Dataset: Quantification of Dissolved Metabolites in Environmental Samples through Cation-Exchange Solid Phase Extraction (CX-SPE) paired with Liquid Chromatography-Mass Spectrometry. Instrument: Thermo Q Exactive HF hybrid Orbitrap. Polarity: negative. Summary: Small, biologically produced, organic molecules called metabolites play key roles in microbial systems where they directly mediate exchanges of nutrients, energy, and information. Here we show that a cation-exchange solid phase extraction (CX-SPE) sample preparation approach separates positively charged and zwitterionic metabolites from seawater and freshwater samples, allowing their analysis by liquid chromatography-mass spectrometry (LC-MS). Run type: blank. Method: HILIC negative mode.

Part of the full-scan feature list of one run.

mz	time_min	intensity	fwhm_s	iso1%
109.941	21.39	1.4e5	15	-
227.020	21.39	7.1e4	14	-
157.011	21.39	6.7e4	29	-
211.912	21.39	6.5e4	13	-
127.014	21.39	6.3e4	59	-
172.070	21.39	6.0e4	7	-
259.095	21.39	4.6e4	31	-
139.006	21.39	4.6e4	26	-
174.030	21.39	4.2e4	17	-
212.236	21.39	4.2e4	13	-
370.894	21.39	4.0e4	15	-
173.046	21.41	2.7e5	103	-
146.072	21.41	2.5e5	103	-
139.051	21.41	2.1e5	66	-
94.029	21.41	2.0e5	67	-
127.050	21.41	1.9e5	103	-
85.040	21.41	1.6e5	85	-
205.073	21.41	1.5e5	34	-
179.057	21.41	1.4e5	34	-
156.056	21.41	1.3e5	10	-
84.027	21.41	1.2e5	25	-
169.051	21.41	1.2e5	9	-
203.094	21.41	1.2e5	33	-
154.061	21.41	1.2e5	34	-
101.035	21.41	1.0e5	55	-
209.068	21.41	5.7e4	16	-
143.045	21.41	5.3e4	19	-
122.024	21.41	5.1e4	72	-
234.100	21.41	5.1e4	20	-
231.089	21.41	4.3e4	22	-
146.046	21.41	4.2e4	13	-
83.032	21.41	4.1e4	23	-
152.082	21.41	4.0e4	23	-
273.111	21.41	3.7e4	18	-
194.952	21.42	2.8e5	346	-
202.073	21.42	2.5e5	35	-
191.057	21.42	1.5e5	101	-
141.000	21.42	1.4e5	36	-
160.062	21.42	1.4e5	13	-
165.078	21.42	1.4e5	118	-
